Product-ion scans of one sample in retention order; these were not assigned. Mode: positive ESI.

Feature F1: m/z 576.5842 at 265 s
211.156 <273>, 251.141 <339>, 326.201 <977>, 414.294 <1000>, 415.295 <220>
461.186 <644>, 495.225 <267>, 514.175 <225>, 515.944 <264>, 556.912 <252>
557.982 <242>, 558.278 <523>, 559.172 <234>, 561.223 <477>

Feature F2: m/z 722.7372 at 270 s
386.060 <112>, 414.271 <312>, 415.324 <356>, 576.305 <1000>, 577.315 <988>
578.287 <117>, 653.571 <80>, 657.990 <134>, 659.066 <85>, 691.210 <89>
703.111 <120>, 704.048 <99>, 705.212 <202>, 720.349 <152>

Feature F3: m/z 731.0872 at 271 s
388.332 <62>, 406.263 <62>, 424.246 <65>, 568.311 <44>, 584.239 <48>
585.192 <50>, 586.240 <132>, 668.998 <29>, 684.228 <60>, 711.972 <41>
712.325 <246>, 713.344 <86>, 714.319 <1000>, 715.329 <120>

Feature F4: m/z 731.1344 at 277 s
388.219 <67>, 406.285 <82>, 422.272 <44>, 424.270 <88>, 568.207 <28>
569.301 <34>, 584.244 <28>, 586.212 <98>, 667.977 <34>, 711.005 <44>
712.301 <264>, 713.322 <126>, 714.348 <1000>, 715.373 <158>

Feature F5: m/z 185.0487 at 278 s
115.139 <13>, 121.134 <167>, 124.066 <36>, 125.060 <53>, 128.070 <358>
129.057 <17>, 139.162 <42>, 142.073 <1000>, 143.101 <63>, 149.138 <30>
163.084 <13>, 165.062 <99>, 166.079 <58>, 167.114 <68>

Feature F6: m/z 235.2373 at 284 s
121.126 <234>, 149.118 <106>, 159.105 <150>, 160.870 <90>, 161.113 <236>
165.112 <252>, 175.121 <320>, 177.132 <1000>, 187.210 <214>, 189.152 <167>
205.119 <412>, 215.076 <106>, 216.077 <326>, 217.119 <505>

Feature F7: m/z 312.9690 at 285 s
169.130 <48>, 195.062 <1000>, 196.100 <138>, 225.122 <41>, 225.991 <60>
235.112 <45>, 240.003 <137>, 240.872 <46>, 253.120 <54>, 293.138 <153>
294.101 <86>, 295.099 <134>, 296.075 <42>, 311.107 <87>

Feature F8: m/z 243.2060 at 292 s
125.079 <119>, 135.140 <249>, 149.118 <222>, 168.049 <440>, 170.030 <124>
172.073 <230>, 186.061 <1000>, 187.067 <302>, 188.093 <169>, 205.242 <141>
215.177 <170>, 216.074 <270>, 223.205 <346>, 225.131 <321>

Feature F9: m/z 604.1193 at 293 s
333.949 <34>, 361.954 <1000>, 362.962 <109>, 363.956 <315>, 417.176 <13>
417.801 <44>, 419.979 <42>, 442.116 <13>, 507.485 <15>, 525.422 <42>
541.098 <19>, 572.092 <13>, 585.173 <39>, 585.837 <21>

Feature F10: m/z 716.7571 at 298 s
251.075 <84>, 372.204 <264>, 372.329 <68>, 373.302 <110>, 390.266 <456>
391.181 <96>, 408.261 <437>, 409.263 <157>, 552.292 <111>, 570.303 <950>
571.252 <422>, 698.315 <1000>, 699.316 <527>, 700.264 <226>

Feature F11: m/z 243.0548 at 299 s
159.116 <19>, 168.071 <1000>, 169.038 <167>, 170.042 <234>, 172.028 <19>
185.123 <55>, 186.047 <983>, 187.037 <145>, 188.055 <146>, 197.139 <25>
207.015 <30>, 223.181 <36>, 224.160 <41>, 230.991 <23>

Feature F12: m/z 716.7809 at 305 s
372.251 <353>, 373.269 <181>, 390.225 <465>, 408.296 <622>, 409.316 <154>
410.358 <105>, 570.272 <1000>, 571.231 <321>, 572.307 <185>, 653.236 <507>
654.168 <252>, 698.361 <912>, 699.301 <707>, 700.311 <996>

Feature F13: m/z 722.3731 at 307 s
396.296 <17>, 412.306 <19>, 414.345 <156>, 415.339 <66>, 574.365 <18>
575.320 <21>, 576.342 <395>, 577.352 <195>, 578.428 <56>, 704.419 <57>
705.339 <28>, 706.403 <20>, 720.435 <906>, 722.377 <1000>

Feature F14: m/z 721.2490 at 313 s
252.210 <85>, 394.258 <128>, 395.147 <63>, 395.349 <73>, 412.276 <328>
413.364 <113>, 414.333 <318>, 415.314 <111>, 574.299 <380>, 575.298 <440>
576.312 <1000>, 577.299 <303>, 704.322 <247>, 705.356 <66>

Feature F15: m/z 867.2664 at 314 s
396.310 <44>, 397.174 <52>, 412.391 <134>, 413.297 <137>, 414.329 <306>
415.199 <41>, 588.991 <30>, 720.375 <250>, 721.393 <386>, 722.368 <1000>
723.327 <467>, 723.465 <57>, 850.363 <44>, 864.484 <65>

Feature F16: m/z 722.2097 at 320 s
211.209 <13>, 380.353 <22>, 396.348 <33>, 397.340 <24>, 398.343 <26>
414.315 <405>, 415.313 <194>, 416.322 <35>, 576.322 <1000>, 577.308 <554>
578.351 <131>, 698.584 <19>, 720.446 <163>

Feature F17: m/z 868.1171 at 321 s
378.317 <101>, 414.296 <299>, 415.353 <150>, 416.334 <29>, 576.326 <34>
577.340 <24>, 722.417 <1000>, 722.894 <24>, 723.402 <960>, 724.366 <217>
724.486 <35>, 850.446 <76>, 851.534 <29>, 866.539 <330>

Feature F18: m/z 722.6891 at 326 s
378.303 <1000>, 379.296 <366>, 394.344 <98>, 396.299 <316>, 414.359 <470>
415.309 <187>, 416.335 <98>, 576.329 <915>, 577.337 <537>, 578.343 <241>
704.390 <909>, 705.419 <400>, 706.398 <116>, 720.414 <313>

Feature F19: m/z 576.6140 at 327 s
378.316 <217>, 379.317 <81>, 394.290 <24>, 396.283 <104>, 397.240 <52>
398.370 <69>, 414.290 <300>, 415.307 <108>, 416.360 <45>, 512.119 <22>
531.982 <20>, 558.330 <1000>, 559.306 <323>, 560.355 <75>

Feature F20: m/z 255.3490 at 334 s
123.156 <1000>, 124.148 <115>, 138.989 <13>, 190.928 <49>, 192.959 <35>
211.252 <73>, 226.116 <62>, 237.099 <108>

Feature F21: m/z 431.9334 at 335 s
159.081 <53>, 185.134 <113>, 187.108 <35>, 198.116 <42>, 251.208 <64>
269.204 <40>, 358.392 <54>, 384.246 <55>, 385.015 <47>, 412.297 <247>
413.303 <122>, 414.227 <203>, 415.181 <65>, 430.307 <1000>

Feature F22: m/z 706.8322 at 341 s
367.304 <36>, 380.297 <37>, 381.281 <63>, 398.323 <406>, 399.304 <281>
560.346 <1000>, 561.314 <677>, 562.353 <191>, 563.430 <42>

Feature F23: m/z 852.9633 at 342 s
398.234 <79>, 399.324 <143>, 561.424 <96>, 706.326 <357>, 707.397 <1000>
708.419 <367>

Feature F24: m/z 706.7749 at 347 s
380.300 <33>, 381.358 <35>, 398.313 <447>, 399.306 <273>, 427.206 <35>
560.348 <1000>, 561.323 <647>, 562.420 <156>, 704.424 <192>

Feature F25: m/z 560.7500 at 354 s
199.065 <49>, 245.137 <39>, 280.936 <64>, 281.180 <64>, 367.310 <25>
380.332 <156>, 381.345 <30>, 398.311 <1000>, 399.306 <269>, 400.400 <38>
496.049 <29>, 542.292 <74>, 543.348 <26>, 544.388 <26>

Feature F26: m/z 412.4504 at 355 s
126.084 <299>, 128.115 <218>, 143.184 <250>, 150.148 <319>, 164.135 <393>
166.208 <458>, 206.208 <316>, 207.085 <420>, 393.169 <330>, 394.267 <628>
396.258 <523>, 397.261 <1000>, 398.305 <262>, 410.265 <660>

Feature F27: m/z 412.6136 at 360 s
128.024 <148>, 143.147 <246>, 150.062 <211>, 158.047 <165>, 159.054 <175>
166.108 <146>, 173.071 <349>, 211.174 <223>, 326.222 <144>, 382.233 <160>
394.341 <1000>, 396.244 <539>, 397.272 <216>, 410.270 <311>

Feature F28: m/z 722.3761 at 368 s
398.376 <10>, 412.344 <24>, 413.268 <15>, 574.355 <16>, 575.331 <35>
576.334 <21>, 577.402 <21>, 704.431 <95>, 705.346 <55>, 706.451 <23>
720.434 <1000>, 722.368 <104>

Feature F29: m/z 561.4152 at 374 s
163.132 <63>, 183.080 <61>, 185.123 <173>, 199.178 <559>, 200.209 <68>
217.173 <175>, 227.152 <200>, 245.133 <833>, 246.142 <140>, 263.130 <463>
264.125 <80>, 281.110 <1000>, 281.809 <89>, 282.104 <96>

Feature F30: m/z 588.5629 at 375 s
185.087 <202>, 199.112 <460>, 200.126 <317>, 209.178 <125>, 217.181 <185>
227.072 <153>, 245.094 <1000>, 263.174 <396>, 281.137 <746>, 337.086 <345>
430.095 <119>, 569.508 <137>, 578.577 <165>, 579.141 <114>

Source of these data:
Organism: Fungi
Mass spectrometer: amaZon X
Preparation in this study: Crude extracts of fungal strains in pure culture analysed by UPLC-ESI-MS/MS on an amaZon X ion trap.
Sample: setting: root endosphere isolate; method: UPLC-ESI-MS/MS, amaZon X; material: crude extract of pure fungal culture
Data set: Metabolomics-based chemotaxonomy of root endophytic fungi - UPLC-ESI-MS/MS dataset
